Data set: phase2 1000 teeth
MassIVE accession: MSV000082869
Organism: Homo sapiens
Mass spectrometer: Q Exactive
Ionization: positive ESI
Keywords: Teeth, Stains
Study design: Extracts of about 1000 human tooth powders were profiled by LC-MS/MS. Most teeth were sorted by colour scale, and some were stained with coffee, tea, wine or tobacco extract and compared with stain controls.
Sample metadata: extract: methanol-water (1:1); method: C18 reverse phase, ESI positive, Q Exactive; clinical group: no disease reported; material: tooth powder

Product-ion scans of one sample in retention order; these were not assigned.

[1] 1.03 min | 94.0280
82.0283|1 94.0281|100

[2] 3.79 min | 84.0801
84.0438|100 84.0548|15 84.0802|52

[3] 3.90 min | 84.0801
84.0438|100 84.0549|13 84.0802|42

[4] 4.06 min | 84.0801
84.0438|100 84.0548|13 84.0802|41

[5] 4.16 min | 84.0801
84.0438|100 84.0548|13 84.0802|41

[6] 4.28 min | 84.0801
83.8844|1 84.0438|100 84.0548|16 84.0802|49

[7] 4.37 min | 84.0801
84.0439|100 84.0802|41

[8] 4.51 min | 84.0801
84.0438|100 84.0548|14 84.0802|45

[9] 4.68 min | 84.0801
82.0647|2 84.0802|100

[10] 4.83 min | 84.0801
84.0438|100 84.0548|16 84.0802|60

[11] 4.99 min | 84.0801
84.0438|100 84.0549|20 84.0802|61

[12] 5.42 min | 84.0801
84.0438|100 84.0548|25 84.0802|65

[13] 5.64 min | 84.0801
78.8711|1 84.0802|100

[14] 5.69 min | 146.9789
105.9528|10 123.9634|100 146.9793|7

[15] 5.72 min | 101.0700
84.0801|6 101.0703|100

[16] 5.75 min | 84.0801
84.0438|100 84.0549|30 84.0802|75

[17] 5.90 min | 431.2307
263.0444|78 319.1065|75 375.1689|100 431.2283|4

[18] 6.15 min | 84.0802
82.4071|1 84.0803|100

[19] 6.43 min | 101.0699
101.0336|12 101.0702|100 101.0782|59 101.1065|7

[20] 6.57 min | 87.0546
87.0546|100 87.0625|32 87.0911|16 87.0993|5

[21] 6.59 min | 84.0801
84.0438|59 84.0549|27 84.0629|17 84.0802|100

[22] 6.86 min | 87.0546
87.0546|100 87.0625|21 87.0911|13 87.0991|4

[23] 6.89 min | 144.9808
103.9547|10 121.9651|100 144.9809|10

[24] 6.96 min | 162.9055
105.0326|100 162.9060|14

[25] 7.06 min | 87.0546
87.0546|100 87.0624|19 87.0910|11 87.0992|7

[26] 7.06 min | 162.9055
80.9477|41 95.0590|31 105.0323|100 133.0735|33 135.0905|37 149.0426|28 162.9059|29

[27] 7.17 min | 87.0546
87.0546|100 87.0625|16 87.0911|10 87.0992|4

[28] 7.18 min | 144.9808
103.9546|11 121.9651|100 144.9809|11

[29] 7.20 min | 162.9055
80.9475|27 105.0326|100 122.0706|18

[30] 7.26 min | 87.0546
87.0547|100 87.0911|13 87.0992|11

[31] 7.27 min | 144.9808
103.9546|10 121.9651|100 144.9809|10

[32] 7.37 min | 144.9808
103.9546|10 121.9651|100 144.9809|11

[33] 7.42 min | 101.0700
84.0885|4 101.0702|100

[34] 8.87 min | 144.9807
100.1113|2 103.9547|11 121.9651|100 144.9809|12

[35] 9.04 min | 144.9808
103.9546|10 121.9651|100 144.9809|10

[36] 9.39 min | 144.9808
103.9547|11 121.9652|100 144.9809|11

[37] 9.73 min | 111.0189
83.0598|7 87.0034|3 88.0036|100 96.0673|2 97.0087|49

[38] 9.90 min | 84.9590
84.9591|100 85.0391|30 85.0471|8 85.0754|42

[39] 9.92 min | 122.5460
79.0174|100 88.0225|49 105.0688|2
